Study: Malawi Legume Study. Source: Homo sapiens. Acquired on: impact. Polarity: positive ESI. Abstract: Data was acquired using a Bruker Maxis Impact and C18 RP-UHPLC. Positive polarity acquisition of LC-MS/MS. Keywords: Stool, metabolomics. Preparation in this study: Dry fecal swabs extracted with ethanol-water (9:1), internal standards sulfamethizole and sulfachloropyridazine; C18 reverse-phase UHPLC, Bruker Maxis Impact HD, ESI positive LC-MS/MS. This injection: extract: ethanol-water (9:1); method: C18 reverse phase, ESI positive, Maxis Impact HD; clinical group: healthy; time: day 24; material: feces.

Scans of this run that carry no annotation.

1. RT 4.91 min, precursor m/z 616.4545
+++ >30%: 204.9756, 212.9155, 243.9405, 245.9374, 247.9361, 267.9373, 269.9359, 287.9486, 289.9478, 309.9464, 331.9519, 351.9573, 413.9804, 455.9867, 475.9955, 477.9882, 540.0066, 558.0146

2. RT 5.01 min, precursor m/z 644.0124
+++ >30%: 644.0092
++ 5-30%: 172.0730, 182.0872, 271.0074, 325.0797, 333.0122, 365.9386, 384.8500, 439.1855, 446.0580, 449.8646, 472.1608, 548.9393, 557.9957, 580.0806, 612.1391, 622.0117, 641.0113

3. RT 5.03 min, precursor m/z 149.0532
+++ >30%: 105.0306, 121.0275, 122.0175, 126.0396, 130.0853, 132.0040
++ 5-30%: 86.9519

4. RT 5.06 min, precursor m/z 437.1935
+++ >30%: 437.1932
+ <5%: 158.0150, 186.9115, 189.0035, 198.9680, 200.9622, 228.0409, 244.9876, 300.1271, 303.1316, 337.0328, 351.0083, 367.6600, 376.0519, 377.1536, 392.1981, 401.0264, 430.1575

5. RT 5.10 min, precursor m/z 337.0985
+++ >30%: 126.0903, 158.0037, 166.0775, 180.0196, 194.9822, 210.9017, 210.9826, 213.0198, 227.8920, 233.0214, 233.9309, 296.8911, 313.2012, 333.0307, 335.1464, 335.2171

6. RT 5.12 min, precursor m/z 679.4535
+++ >30%: 679.4602
++ 5-30%: 160.9915, 170.9019, 213.0259, 236.1070, 279.0153, 295.1080, 318.9146, 331.8951, 354.2846, 365.1444, 387.2312, 389.2077, 451.2599, 467.2768, 536.9919, 622.2811
+ <5%: 80.9510

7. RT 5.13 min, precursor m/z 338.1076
+++ >30%: 338.1070
++ 5-30%: 123.1143, 162.0077, 172.0202, 194.0142, 213.0647, 217.0773, 256.1079, 260.9556, 262.9286, 265.8023, 271.0534, 273.6964, 277.0277, 287.0128, 297.0327, 302.1947, 314.9720

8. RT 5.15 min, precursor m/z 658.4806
+++ >30%: 117.0912, 233.1720
++ 5-30%: 117.0487, 118.0928, 173.1172, 175.0508, 175.1277, 217.0400, 219.1182, 220.0250, 291.2231, 349.2681, 350.0375, 353.1709, 365.1579, 425.3110, 612.9821, 615.0108

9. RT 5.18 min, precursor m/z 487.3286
+++ >30%: 487.3284
++ 5-30%: 121.1017, 150.8948, 230.1232, 241.2893, 269.1081, 337.1716, 385.2429, 413.9803, 427.8722, 432.9989, 443.0142, 444.1502, 447.5074, 460.3474, 467.0497, 467.9891, 485.2464

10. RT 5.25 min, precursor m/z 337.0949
+++ >30%: 93.0750, 150.1322, 201.0565, 209.0504, 217.0777, 244.9187, 272.0167, 277.1872, 279.2100, 282.2273, 309.9211, 315.1757, 318.1852, 324.1388, 331.3494, 335.2160

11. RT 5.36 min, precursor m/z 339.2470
+++ >30%: 337.1042
+ <5%: 77.0404, 97.1021, 133.0653, 134.9969, 146.0753, 147.1063, 198.9447, 213.0300, 214.9634, 261.0305, 287.2900, 298.1396, 313.0942, 315.1519, 317.8675, 321.2225, 337.2462

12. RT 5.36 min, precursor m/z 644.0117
+++ >30%: 644.0170
++ 5-30%: 133.9504, 165.0927, 208.0611, 215.0220, 216.0934, 282.0624, 305.1812, 320.0031, 344.1073, 436.2047, 437.2389, 468.0149, 485.1793, 495.1618, 497.1849, 504.0262, 615.8900

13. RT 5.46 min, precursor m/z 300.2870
+++ >30%: 282.2795, 283.2803
++ 5-30%: 142.0612, 252.2664, 263.1994, 263.2306, 264.2737, 272.9520, 277.7842, 300.2859
+ <5%: 111.1189, 133.1064, 183.0194, 212.2050, 219.0278, 246.2299, 262.9432, 282.1990

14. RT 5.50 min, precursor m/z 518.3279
+++ >30%: 184.0732, 518.3302
++ 5-30%: 104.1090, 185.0766, 199.0417, 217.1937, 268.9848, 331.0500, 372.1738, 449.2385, 461.6742, 473.0829, 475.8235, 488.1028, 496.0362, 498.2478, 500.3254, 501.5449

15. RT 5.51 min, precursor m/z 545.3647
+++ >30%: 545.3682
++ 5-30%: 129.0561, 138.0660, 157.0307, 159.0241, 169.0118, 179.1070, 238.9015, 264.0954, 265.9551, 296.9223, 430.0569, 455.0472, 455.1748, 496.9094, 504.4867, 508.9480, 531.3054

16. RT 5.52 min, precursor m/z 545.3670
+++ >30%: 545.3661
++ 5-30%: 536.1510
+ <5%: 151.0746, 152.0253, 188.0928, 258.8538, 321.0142, 335.1501, 348.0432, 443.0691, 443.2574, 447.6516, 448.1779, 465.0816, 503.3205, 505.9129, 509.3280, 537.0670

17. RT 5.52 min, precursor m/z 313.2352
+++ >30%: 313.2340
++ 5-30%: 105.0351, 109.1068, 149.0604, 199.0681, 239.1120, 244.8924, 275.2041, 295.2067, 305.1478, 311.2544
+ <5%: 91.0557, 150.0663, 190.0122, 205.0388, 233.0601, 249.0722, 254.1106

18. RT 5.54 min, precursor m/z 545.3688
+++ >30%: 545.3657
++ 5-30%: 115.0417, 128.0425, 198.0558, 204.1859, 306.0057, 376.3892, 430.0587, 437.9977, 465.2045, 468.3421, 487.5161, 494.2314, 504.1599, 509.0104, 542.1591, 542.2839, 543.2451

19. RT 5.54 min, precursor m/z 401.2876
+++ >30%: 401.2895
++ 5-30%: 116.0067, 133.9670, 168.9719, 184.0769, 199.1569, 211.1479, 212.8973, 237.0506, 246.9979, 260.0109, 304.7404, 320.0534, 338.9548, 375.8830, 376.9956, 383.3217, 399.3152

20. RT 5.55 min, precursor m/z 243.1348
+++ >30%: 243.1357
++ 5-30%: 84.0476, 85.0999, 185.0649, 230.0610
+ <5%: 95.0892, 173.0489, 176.0344, 181.1610, 207.0757, 227.1636, 237.0546

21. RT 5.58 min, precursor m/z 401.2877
+++ >30%: 401.2867
++ 5-30%: 107.0484, 145.0212, 161.0965, 334.9868, 356.9302, 368.1365, 369.0204, 378.0015, 399.2245, 399.3064
+ <5%: 121.1007, 179.1407, 277.1364, 288.1183, 309.1662, 376.1647, 377.0036

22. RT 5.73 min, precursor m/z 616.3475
+++ >30%: 188.0920, 245.9396, 313.2729, 477.9892, 532.3019, 580.3319, 598.3276, 616.3547
++ 5-30%: 170.0842, 247.9352, 250.9087, 254.9264, 274.9363, 287.9506, 289.9427, 314.2804, 393.9727, 540.0060

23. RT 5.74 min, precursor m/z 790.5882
+++ >30%: 184.0741
++ 5-30%: 104.1092, 131.0702, 213.1054, 248.0142, 272.9405, 301.0218, 337.1033, 346.9030, 443.9866, 453.2113, 484.2521, 562.4298, 616.9464, 636.1568, 648.5818, 660.9235, 787.6838

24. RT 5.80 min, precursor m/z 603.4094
+++ >30%: 603.4077
++ 5-30%: 131.0853, 172.9436, 176.0385, 188.0716, 191.0248, 210.9672, 243.1941, 246.9409, 335.1837, 337.1089, 346.8400, 348.9959, 443.2000, 506.1479, 544.9857, 551.5817, 561.3578

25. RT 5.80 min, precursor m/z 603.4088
+++ >30%: 603.4106
++ 5-30%: 133.0866, 273.1017, 377.3001, 382.1021, 414.9367, 417.0677, 420.2574, 467.9156, 478.3127, 510.9895, 520.1230, 528.1589, 535.5140, 550.1738, 561.3592, 575.2933, 600.9697

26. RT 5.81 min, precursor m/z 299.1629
+++ >30%: 85.0296, 95.0166, 129.0673, 129.9806, 141.0222, 166.8670, 180.0429, 232.9335, 233.2189, 239.2337, 270.9614, 271.2872, 279.1411, 280.6915, 282.2782, 297.2387

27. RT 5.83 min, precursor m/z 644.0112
+++ >30%: 644.0074
++ 5-30%: 131.0706, 190.9530, 218.9706, 220.0266, 308.0128, 339.2880, 438.0290, 454.2829, 499.3444, 520.9083, 537.2853, 557.2856, 559.2899, 582.9894, 598.3159, 616.3105, 624.3346

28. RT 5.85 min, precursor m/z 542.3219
+++ >30%: 104.1087, 483.2523, 542.3274
++ 5-30%: 81.0380, 141.0227, 146.9862, 175.1340, 177.0318, 225.0143, 230.0640, 264.1070, 327.2605, 345.1924, 457.3309, 483.1954, 484.1488, 484.2490, 539.3088

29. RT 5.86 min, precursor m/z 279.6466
+++ >30%: 81.0694, 180.9566, 184.0719, 219.1724, 240.1050
++ 5-30%: 79.0558, 86.0987, 90.9799, 112.9916, 136.9303, 153.0890, 154.9392, 158.0320, 172.9152, 227.0679, 264.2693, 264.8991, 269.0900

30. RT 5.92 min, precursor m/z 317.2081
+++ >30%: 317.2090
++ 5-30%: 105.0329, 116.9367, 137.9619, 145.0287, 149.0527, 150.0663, 173.1109, 217.2498, 232.9857, 250.9357, 253.2084, 254.0126, 259.1648, 271.1212, 283.0890, 297.1872, 302.9279

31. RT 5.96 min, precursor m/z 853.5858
+++ >30%: 853.5878
+ <5%: 145.9986, 167.9738, 179.0076, 183.0194, 184.0748, 311.1115, 321.2706, 347.1956, 410.1407, 455.3097, 492.5984, 686.3364, 752.4334, 757.8229, 788.3132, 849.6060, 849.6534

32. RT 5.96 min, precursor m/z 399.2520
+++ >30%: 101.0970, 199.0687, 299.1593, 399.2564
++ 5-30%: 143.0076, 143.0883, 172.9352, 200.0795, 243.0983, 300.1680, 301.1646, 312.1023, 330.1046, 357.9850, 358.8179, 360.2019, 365.0400, 397.2741

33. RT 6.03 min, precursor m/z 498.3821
+++ >30%: 184.0740
++ 5-30%: 125.0011, 185.0783, 236.1483, 496.3358, 498.3835
+ <5%: 106.0515, 167.9830, 258.1071

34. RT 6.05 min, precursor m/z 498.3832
+++ >30%: 184.0725, 498.3818
++ 5-30%: 125.0014, 185.0780, 236.1507, 337.1938, 437.2140, 496.3435
+ <5%: 100.0793, 108.1222, 167.9817, 203.0779, 242.2786, 414.0470, 457.2524, 478.3367, 495.7097

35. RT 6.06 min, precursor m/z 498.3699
+++ >30%: 184.0739, 496.3437
++ 5-30%: 86.0968, 185.0731, 313.2668, 437.2033, 439.2104, 496.2568, 496.2854, 498.3745
+ <5%: 119.0850, 125.0001, 236.1460, 313.2945, 340.6600, 355.2115, 423.1474, 483.3607

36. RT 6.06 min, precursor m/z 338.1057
+++ >30%: 338.1067
++ 5-30%: 137.1342, 144.0949, 177.1660, 199.9415, 211.9933, 215.1735, 222.9794, 239.1572, 245.1035, 245.2341, 250.9460, 280.1177, 293.1770, 313.2037, 318.2086, 332.9545

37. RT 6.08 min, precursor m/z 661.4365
+++ >30%: 101.0972, 182.0654, 315.1450, 370.2192, 391.2037, 405.1095, 421.2280, 439.9682, 445.1860, 463.1929, 498.2587, 522.5274, 584.1198, 587.0557, 621.4685, 640.9927, 658.4329, 659.9333

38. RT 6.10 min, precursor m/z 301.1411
+++ >30%: 301.1412
++ 5-30%: 190.7948, 282.3123
+ <5%: 84.0885, 90.0571, 97.1015, 128.1078, 184.0702, 190.9596, 219.0231, 245.0872, 249.0434, 258.1509, 260.1824, 263.2304, 265.2469, 294.9136

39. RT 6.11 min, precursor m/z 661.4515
+++ >30%: 661.4525
++ 5-30%: 158.9128, 194.9374, 202.8765, 223.0539, 230.0966, 291.1021, 332.1964, 360.1369, 437.2054, 438.1998, 454.3089, 483.2348, 498.2495, 580.7747, 605.0847, 619.4259, 621.9634

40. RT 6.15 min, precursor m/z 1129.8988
+++ >30%: 359.2942
++ 5-30%: 195.1376, 341.2841, 342.2869, 360.2978, 735.5933, 753.6042, 754.6052, 755.6052
+ <5%: 149.1332, 169.1222, 209.1535, 245.2295, 249.1855, 263.2018, 323.2737, 361.3029, 736.5981

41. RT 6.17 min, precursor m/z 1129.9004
+++ >30%: 359.2950, 753.6037
++ 5-30%: 149.1337, 177.1650, 195.1379, 249.1851, 323.2725, 341.2841, 360.2989, 735.5905, 736.6022, 754.6052
+ <5%: 209.1529, 223.1697, 263.1981, 342.2875, 361.2985, 755.6098

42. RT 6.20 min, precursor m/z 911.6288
+++ >30%: 911.6260
++ 5-30%: 907.6930
+ <5%: 184.0714, 211.0220, 345.1137, 400.2787, 409.9566, 456.2818, 459.2544, 535.3015, 654.6784, 676.8956, 737.5037, 812.1323, 823.8582, 844.3565, 891.5794, 908.6835

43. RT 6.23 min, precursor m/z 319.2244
+++ >30%: 319.2246
+ <5%: 96.0834, 123.1169, 134.0039, 149.0083, 149.0564, 151.0637, 172.0414, 173.1893, 234.0274, 258.9416, 268.1896, 276.9347, 291.0305, 294.1426, 300.2187, 315.0414, 317.1751

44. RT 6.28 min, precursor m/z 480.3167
+++ >30%: 339.2902, 480.3109
++ 5-30%: 81.0733, 121.1106, 140.0694, 177.0883, 216.0678, 245.1165, 309.2977, 337.2746, 340.2862, 416.2645, 419.2505, 433.2167, 440.9996, 462.2988, 477.2887, 478.2777

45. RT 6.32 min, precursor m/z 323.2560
+++ >30%: 323.2547
++ 5-30%: 213.1828, 247.2395, 265.2536, 283.2651
+ <5%: 85.1042, 109.0999, 125.0987, 139.1113, 149.1331, 153.1255, 163.1454, 167.1378, 169.1920, 199.1708, 223.1914, 302.0156, 321.1199

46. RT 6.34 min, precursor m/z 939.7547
+++ >30%: 339.2209, 357.2320, 639.4883, 640.4926
++ 5-30%: 321.2112, 340.2249, 345.2379, 358.2344, 375.2422, 641.4926
+ <5%: 376.2450

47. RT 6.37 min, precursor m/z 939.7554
+++ >30%: 339.2204, 357.2301, 639.4896, 640.4891
++ 5-30%: 321.2120, 345.2368, 358.2336, 375.2411, 641.5021
+ <5%: 340.2270, 376.2449

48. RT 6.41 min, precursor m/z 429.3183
+++ >30%: 429.3168
++ 5-30%: 81.0700, 101.0691, 133.1039, 136.9313, 151.0760, 157.9729, 165.0874, 171.0155, 239.9128, 264.1238, 271.2186, 333.0741, 340.1868, 358.2353, 394.2736, 409.3174, 427.1526

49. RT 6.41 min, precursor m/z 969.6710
+++ >30%: 969.6743
++ 5-30%: 279.2297, 286.9512, 345.0856, 383.2014, 759.3660, 966.7496
+ <5%: 135.0022, 177.1100, 207.1118, 255.1697, 337.1015, 419.2220, 555.2776, 557.2792, 794.9583, 857.8766, 894.5059

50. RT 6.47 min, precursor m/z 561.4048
+++ >30%: 135.0908, 176.0844, 188.1350, 206.0535, 298.9763, 345.2238, 345.7084, 375.2593, 387.3683, 387.6591, 419.0271, 492.9121, 497.9999, 512.5674, 518.7505, 519.7756, 522.3132, 558.3241

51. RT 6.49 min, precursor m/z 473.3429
+++ >30%: 473.3445
++ 5-30%: 108.0927, 117.0920, 132.1020, 137.1043, 163.8427, 166.1284, 200.9314, 280.8902, 296.3000, 306.1172, 336.9996, 337.2735, 390.0526, 415.2172, 433.2381, 434.2409, 471.3112

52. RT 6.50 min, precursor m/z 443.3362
+++ >30%: 443.3387
++ 5-30%: 161.1417, 165.0921, 175.1022, 175.1240, 182.0812, 215.1746, 259.1261, 277.1362, 321.2368, 355.2196, 359.0084, 359.2186, 369.2658, 376.1247, 387.0519, 411.7373, 441.1565

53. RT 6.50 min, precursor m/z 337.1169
+++ >30%: 82.9488, 83.0858, 95.0812, 119.0883, 165.0553, 169.0187, 185.0483, 264.2570, 280.1576, 299.2059, 318.2260, 318.2536, 318.7299, 319.1506, 319.2847, 321.1778, 334.1034, 335.3076

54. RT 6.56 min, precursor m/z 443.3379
+++ >30%: 443.3329
++ 5-30%: 182.0810, 243.1786, 360.2643, 427.3644, 441.3755
+ <5%: 83.0862, 127.1118, 155.0087, 172.9724, 184.0762, 201.1702, 226.9542, 241.8343, 263.9523, 335.2133, 351.9049, 426.8164

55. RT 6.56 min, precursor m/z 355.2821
+++ >30%: 355.2794
++ 5-30%: 254.8999, 308.3236, 315.2846, 331.2940, 353.2447
+ <5%: 85.1010, 97.0479, 145.0490, 147.0456, 177.0229, 269.1259, 293.1895, 313.2940, 331.0538, 336.3199, 349.2989

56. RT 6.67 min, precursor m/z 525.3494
+++ >30%: 341.3038, 525.3516
++ 5-30%: 80.9478, 88.0395, 109.9988, 117.0942, 173.0258, 177.1228, 184.0723, 186.1886, 217.1431, 327.2112, 342.3085, 354.2970, 455.2705, 522.3589, 523.0902, 523.4491

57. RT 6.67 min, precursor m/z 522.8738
+++ >30%: 104.1085, 117.0902, 168.0323, 184.0708, 215.1474, 341.3047
++ 5-30%: 106.0458, 133.0881, 184.0418, 354.3046, 376.2624, 377.2775, 391.1476, 421.2673, 477.0001, 505.0127, 515.3403, 520.3407

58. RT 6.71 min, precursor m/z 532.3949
+++ >30%: 532.3903
+ <5%: 87.0852, 210.1127, 293.9090, 301.9597, 306.9206, 307.3255, 353.1944, 371.1840, 394.2269, 411.9446, 444.6861, 473.2133, 474.2711, 475.2503, 491.0114, 495.2038, 517.3157

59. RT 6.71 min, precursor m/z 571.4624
+++ >30%: 89.0595, 133.0853, 313.2718, 371.2338, 555.2951
++ 5-30%: 133.0560, 150.1001, 177.1105, 221.1412, 255.0902, 289.0261, 314.2882, 327.2914, 331.2027, 353.0492, 372.2280, 514.0103, 569.3812

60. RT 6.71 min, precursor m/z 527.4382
+++ >30%: 184.0727, 327.2015, 341.3044, 509.4052, 525.3404, 525.3803, 525.8566
++ 5-30%: 88.0414, 106.0534, 133.0883, 187.0705, 199.1092, 271.2665, 283.1803, 327.1821, 342.2934, 349.9901, 527.4308

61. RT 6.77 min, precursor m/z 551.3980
+++ >30%: 374.2599, 374.7601
++ 5-30%: 93.0732, 104.1079, 149.0164, 197.1185, 216.9262, 243.1452, 317.1826, 337.2098, 338.2130, 374.2043, 375.2628, 376.2548, 378.2795, 532.0377, 548.2933, 548.3718

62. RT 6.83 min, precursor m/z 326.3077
+++ >30%: 81.0709, 83.0875, 95.0155, 98.9656, 121.1011, 131.0531, 145.0646, 167.1443, 211.1044, 212.9792, 213.1838, 223.1905, 257.7387, 259.1238, 269.2517, 299.2484, 309.2726, 311.2943

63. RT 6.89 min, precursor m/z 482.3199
+++ >30%: 313.2763, 341.3097
++ 5-30%: 83.0795, 83.0919, 89.0624, 143.0047, 167.1558, 179.0976, 183.1536, 216.0654, 339.2575, 342.3122, 343.3068, 362.3235, 422.2691, 464.3181, 479.2915, 480.3202

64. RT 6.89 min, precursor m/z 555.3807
+++ >30%: 555.3817
++ 5-30%: 87.0445, 99.9868, 175.1452, 204.1548, 210.9646, 215.1211, 233.1763, 236.0398, 244.8656, 296.2915, 305.9969, 345.1498, 382.9626, 399.0277, 401.8403, 448.1249, 510.2821

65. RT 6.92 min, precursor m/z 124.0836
+++ >30%: 83.0641

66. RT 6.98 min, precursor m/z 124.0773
+++ >30%: 84.0435, 102.0356, 113.9635

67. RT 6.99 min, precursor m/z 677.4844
+++ >30%: 677.4863
++ 5-30%: 95.0844, 217.1114, 270.9316, 313.2834, 341.0260, 383.2006, 436.8401, 518.1247, 537.5436, 538.5200, 538.5548, 539.7634, 574.1516, 577.5803, 583.4441, 654.8365, 656.0034

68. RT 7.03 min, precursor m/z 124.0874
+++ >30%: 124.0872
++ 5-30%: 83.0626

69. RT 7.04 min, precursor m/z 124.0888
+++ >30%: 124.0890
++ 5-30%: 123.0735, 123.0921
+ <5%: 123.1191

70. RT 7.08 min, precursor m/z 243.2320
+++ >30%: 243.2348
++ 5-30%: 75.0434, 83.0859, 85.0798, 85.0948, 89.0601, 97.9715, 113.0612, 121.1007, 135.1160, 153.1276, 185.0736, 191.1585, 195.1710, 201.1131, 203.1212, 223.2062, 226.1837

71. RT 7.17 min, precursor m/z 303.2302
+++ >30%: 303.2287
++ 5-30%: 109.0302, 113.0543, 156.8931, 241.2519
+ <5%: 111.1157

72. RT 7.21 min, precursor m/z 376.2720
+++ >30%: 133.0719, 163.1518, 244.1605, 247.2363, 265.2520, 266.2560, 279.0962, 283.2510, 285.2678, 335.1673, 340.2205, 358.2971, 376.2696
++ 5-30%: 149.1314, 175.0376, 255.0726, 351.2003, 374.2435

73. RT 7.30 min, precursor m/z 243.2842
+++ >30%: 85.1028, 86.1046, 97.1029, 147.0803, 176.0833, 185.0572, 243.2837

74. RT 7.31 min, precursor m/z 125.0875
+++ >30%: 125.0848
++ 5-30%: 108.0463, 116.9699
